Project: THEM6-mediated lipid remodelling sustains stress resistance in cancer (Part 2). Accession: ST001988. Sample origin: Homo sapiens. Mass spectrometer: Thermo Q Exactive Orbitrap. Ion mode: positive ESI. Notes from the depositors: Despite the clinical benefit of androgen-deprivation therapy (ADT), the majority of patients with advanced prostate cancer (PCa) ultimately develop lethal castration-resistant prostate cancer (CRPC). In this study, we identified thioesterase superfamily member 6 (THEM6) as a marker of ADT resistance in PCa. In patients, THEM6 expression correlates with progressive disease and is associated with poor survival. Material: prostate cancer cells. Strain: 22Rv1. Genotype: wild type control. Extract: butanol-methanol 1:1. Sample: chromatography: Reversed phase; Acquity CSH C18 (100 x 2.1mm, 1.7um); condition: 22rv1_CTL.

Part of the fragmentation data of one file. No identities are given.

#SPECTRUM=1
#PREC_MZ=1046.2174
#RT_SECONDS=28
715.0516,91
703.6481,82
565.0836,74
487.3065,92
441.2706,100
415.2626,84

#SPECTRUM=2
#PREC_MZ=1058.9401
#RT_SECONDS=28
876.4290,87
769.3277,82
562.1251,85
452.9503,81
448.0779,72
416.1743,100

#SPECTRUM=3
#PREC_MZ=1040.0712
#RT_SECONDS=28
528.3419,95
441.2690,100

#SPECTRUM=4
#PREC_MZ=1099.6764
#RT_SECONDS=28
960.5874,64
943.5823,61
872.5369,64
811.5029,87
591.3699,64
590.3756,53
546.3484,100
529.3240,84
502.3209,57
459.2858,62
441.2710,98
414.2711,75
412.3718,46

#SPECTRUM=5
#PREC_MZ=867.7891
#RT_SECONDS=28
536.6119,54
503.3126,71
474.3107,41
459.2815,100
441.2688,65
415.2555,50

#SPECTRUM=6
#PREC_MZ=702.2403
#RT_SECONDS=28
663.6216,50
604.7358,100
513.4632,52

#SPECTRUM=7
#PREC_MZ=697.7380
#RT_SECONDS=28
635.3847,70
459.2817,100
441.2690,64
415.2576,97

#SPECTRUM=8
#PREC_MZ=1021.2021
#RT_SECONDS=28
1004.6113,70
872.5458,57
855.5220,86
810.6620,57
810.5183,64
767.4698,55
671.6908,60
617.3862,53
573.3467,72
537.9561,57
529.3285,60
485.2965,100
458.2994,56
441.2741,63
415.2570,71
414.2689,63

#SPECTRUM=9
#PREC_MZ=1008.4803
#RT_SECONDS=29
1004.6129,57
1004.3775,65
855.5308,100
854.5302,66
678.4265,70
573.3484,67
546.3461,58
503.3084,86
485.2946,68
441.2681,87
415.2626,81

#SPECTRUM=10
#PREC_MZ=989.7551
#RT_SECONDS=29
986.6150,29
960.5970,31
943.5827,23
916.5706,33
898.5632,64
784.4859,23
679.4182,24
547.3401,32
546.3489,32
529.3295,32
503.3109,59
502.3249,27
485.2975,72
459.2825,66
458.2984,24
441.2714,100
415.2558,69
414.2696,29

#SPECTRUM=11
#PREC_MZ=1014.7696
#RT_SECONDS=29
899.5516,83
637.2738,65
545.7010,62
485.3026,100
441.2707,85
414.2723,63

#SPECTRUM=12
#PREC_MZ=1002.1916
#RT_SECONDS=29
942.5829,100
855.5372,80
810.5184,78
591.3687,59
547.3395,74
539.2571,66
485.2916,61
459.2842,61
441.2709,89
403.5261,56

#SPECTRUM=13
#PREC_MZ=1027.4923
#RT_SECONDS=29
986.6143,41
943.5784,57
942.5793,48
854.5347,42
811.4874,54
784.4899,45
723.4423,41
634.4006,42
591.3728,36
590.3724,100
547.3403,55
503.3139,41
485.2954,65
459.2865,70
458.2968,39
442.2673,40
441.2682,91
415.2560,45

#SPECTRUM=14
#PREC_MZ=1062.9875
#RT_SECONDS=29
1031.6283,47
1030.6301,84
987.6115,97
986.6122,48
916.5718,56
855.5274,43
723.4500,43
661.4012,51
617.3740,53
591.3554,56
573.3534,53
547.3387,45
546.3472,42
529.3264,93
502.3209,55
485.2966,56
458.2987,54
441.2707,100

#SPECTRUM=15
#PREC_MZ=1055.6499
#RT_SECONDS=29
1031.6436,51
1030.6359,55
987.6101,95
943.5864,57
899.5521,42
854.5348,52
722.4575,42
696.4387,53
635.3912,52
547.3412,39
529.3216,54
502.3214,43
485.3001,44
459.2831,50
458.2956,52
441.2708,48
415.2563,51
414.2691,100

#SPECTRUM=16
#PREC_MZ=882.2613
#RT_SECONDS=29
873.5392,39
872.5569,39
811.4981,46
799.4283,30
767.4647,41
723.4411,42
679.4189,34
636.4000,40
635.4005,37
634.4048,31
573.3483,42
547.3306,56
503.3113,100
485.2992,42
458.2977,35
441.2720,89
415.2562,95
414.2699,33

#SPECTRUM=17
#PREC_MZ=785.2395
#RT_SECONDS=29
723.4449,22
679.4201,28
591.3607,36
547.3398,39
520.3257,23
502.3251,39
485.2983,28
459.2849,100
441.2693,37
415.2517,67

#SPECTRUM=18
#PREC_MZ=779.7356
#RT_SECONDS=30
652.4139,37
635.3917,40
547.3408,36
546.3538,36
544.4118,34
503.3047,33
485.2962,36
465.3657,25
459.2819,64
423.5987,32
415.2552,100

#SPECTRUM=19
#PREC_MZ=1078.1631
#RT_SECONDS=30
1075.6595,53
1031.6250,41
1030.6404,50
1004.6067,39
987.6078,57
899.5504,44
854.5269,40
766.4841,47
722.4558,54
652.4119,52
635.3909,38
592.3729,40
591.3610,39
529.3253,100
485.2976,40
441.2713,93
415.2588,53
414.2694,47

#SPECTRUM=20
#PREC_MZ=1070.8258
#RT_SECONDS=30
1048.6422,30
1031.6221,27
1030.6400,35
987.6082,29
943.5787,37
899.5565,35
872.5468,31
811.4954,29
679.4163,31
678.4219,28
661.4019,40
634.3909,30
617.3747,33
547.3430,27
529.3256,32
485.2987,72
443.2876,27
441.2707,100

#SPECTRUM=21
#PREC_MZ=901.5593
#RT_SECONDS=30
899.5500,37
898.5502,48
855.5302,36
723.4437,46
696.4359,35
678.4302,31
634.3958,31
591.3662,83
573.3470,33
547.3365,79
546.3477,38
503.3097,81
502.3257,33
485.2967,75
459.2812,49
441.2686,100
415.2528,75
414.2719,33

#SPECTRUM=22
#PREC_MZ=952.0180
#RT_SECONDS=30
900.5577,58
828.5182,96
767.4597,87
741.6498,59
723.4451,70
696.4324,61
679.4269,66
635.3914,84
529.3215,72
503.3108,76
502.3215,89
489.9192,57
485.2975,60
459.2804,66
441.2701,100
415.2527,71
414.2727,70

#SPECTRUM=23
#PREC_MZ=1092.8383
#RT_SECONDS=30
1075.6620,70
1048.6523,48
986.6013,52
943.5845,76
942.5781,83
899.5629,100
855.5210,79
811.5015,53
766.4836,88
759.1465,45
678.4313,50
634.4042,69
617.3742,55
546.3493,50
485.2984,58
459.2845,81
441.2709,99
414.2693,64

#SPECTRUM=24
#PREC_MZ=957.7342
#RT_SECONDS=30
899.5591,92
898.5568,87
829.2300,60
811.4969,84
723.4557,81
547.3391,62
529.3253,70
518.2462,60
503.3104,66
485.2976,100
441.2739,99
414.2704,73

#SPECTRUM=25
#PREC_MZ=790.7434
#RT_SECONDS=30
767.4774,59
547.3453,44
546.3475,62
503.3107,72
496.8071,53
485.2996,49
459.2826,100
415.2530,85

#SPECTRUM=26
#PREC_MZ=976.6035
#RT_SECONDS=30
943.5677,82
855.5066,86
854.5186,92
810.5159,99
767.4748,100
766.5037,69
724.4548,74
635.3936,75
441.2702,86

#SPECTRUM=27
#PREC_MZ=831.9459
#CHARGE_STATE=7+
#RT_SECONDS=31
3322.3025,100
2678.2168,77
2257.3438,80
1613.2965,65
1004.6287,95
992.6177,66
991.8842,56
723.4598,52
696.7465,53
504.3117,61
476.4004,57
459.2846,59
441.2677,68
415.2544,66

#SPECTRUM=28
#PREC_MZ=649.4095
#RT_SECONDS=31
635.3864,28
591.3637,27
590.3839,22
581.8064,23
553.3438,24
547.3326,52
503.3093,92
476.3044,24
459.2821,99
458.7895,28
435.8244,23
415.2547,100

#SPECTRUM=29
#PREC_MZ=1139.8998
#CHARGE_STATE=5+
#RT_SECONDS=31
2785.6770,100
2068.8511,92
1136.7013,68
1127.7510,79
1075.6874,78
747.9802,65
528.7058,55
468.6496,56
403.5480,50

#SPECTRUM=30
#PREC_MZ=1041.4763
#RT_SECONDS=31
1031.6189,71
988.5950,62
987.6013,57
960.6061,59
942.5854,70
872.5420,70
855.5176,64
811.5016,53
766.4895,63
635.3995,69
617.3793,66
573.3538,54
546.3462,72
485.2965,58
459.2790,67
442.4849,56
441.2714,100
414.2719,67
